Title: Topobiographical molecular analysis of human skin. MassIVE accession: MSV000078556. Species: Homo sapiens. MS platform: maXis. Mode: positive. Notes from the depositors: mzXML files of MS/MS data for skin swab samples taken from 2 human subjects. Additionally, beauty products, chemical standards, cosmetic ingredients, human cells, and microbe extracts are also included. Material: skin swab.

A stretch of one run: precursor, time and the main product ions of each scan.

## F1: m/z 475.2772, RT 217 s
(147.0345,0.108),(165.0223,0.112),(211.0750,0.174),(211.1068,0.108),(247.0941,0.108),(249.1089,1.000),(249.1399,0.145),(250.1147,0.137),(265.0991,0.129),(298.1575,0.112)

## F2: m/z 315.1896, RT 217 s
(105.0330,0.555),(107.0470,0.128),(121.0643,0.125),(133.0644,0.203),(149.0591,1.000),(150.0632,0.290),(153.0709,0.102),(177.0893,0.149),(211.0779,0.185),(277.1237,0.110)

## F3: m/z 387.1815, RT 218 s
(191.0717,0.381),(195.0699,0.388),(215.0692,0.377),(305.0788,0.356),(319.0939,0.285),(337.1064,0.918),(339.1195,0.491),(351.1202,0.712),(357.1333,0.448),(369.1340,1.000)

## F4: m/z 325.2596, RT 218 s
(117.0723,0.176),(121.0774,0.182),(139.0604,0.176),(167.1105,0.207),(228.0299,0.189),(233.1641,1.000),(234.1693,0.333),(238.1501,0.182),(239.1146,0.182),(323.1800,0.371)

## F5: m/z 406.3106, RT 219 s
(105.0694,0.184),(110.0717,1.000),(149.0655,0.204),(156.0750,0.265),(169.1085,0.190),(206.1128,0.184),(230.0220,0.197),(267.0633,0.211),(399.2446,0.190),(404.2555,0.224)

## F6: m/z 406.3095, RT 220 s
(110.0693,1.000),(185.1124,0.500),(235.1235,0.341),(296.1046,0.341),(322.1002,0.352),(323.1180,0.329),(369.1668,0.398),(387.2212,0.364),(387.2525,0.477),(389.2744,0.398)

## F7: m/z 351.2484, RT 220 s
(95.0567,0.223),(105.0325,0.192),(110.0701,0.200),(141.1172,0.200),(143.0702,0.246),(149.0971,0.223),(303.0805,0.215),(317.2087,0.292),(329.1180,0.200),(349.1983,1.000)

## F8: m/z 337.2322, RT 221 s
(187.1316,0.329),(211.0895,0.329),(219.0850,0.354),(238.0122,0.329),(254.1354,0.305),(303.1532,0.366),(317.1812,0.390),(321.2122,0.415),(335.1806,1.000),(335.2208,0.659)

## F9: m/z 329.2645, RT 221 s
(105.0342,0.121),(125.1032,0.117),(149.0600,1.000),(151.1125,0.140),(167.1022,0.114),(193.1192,0.144),(195.1693,0.167),(270.0917,0.163),(279.1954,0.246),(292.1559,0.136)

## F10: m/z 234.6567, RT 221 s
(146.0729,0.044),(166.0763,0.049),(191.0854,0.044),(193.0831,0.050),(195.0975,0.116),(215.1241,0.049),(225.1418,0.044),(226.1334,0.077),(233.0781,1.000),(233.1199,0.045)

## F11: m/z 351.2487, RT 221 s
(129.0932,0.184),(183.1021,0.191),(207.1361,0.243),(219.1321,0.191),(233.1507,0.184),(270.2442,0.184),(333.1693,0.250),(333.2044,0.283),(349.1613,0.434),(349.1983,1.000)

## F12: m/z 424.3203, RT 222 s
(91.0536,0.583),(107.0887,0.517),(110.0695,1.000),(165.0939,0.566),(224.1286,0.467),(305.1714,0.500),(365.1958,0.517),(378.2672,0.483),(421.2485,0.500),(422.2579,0.917)
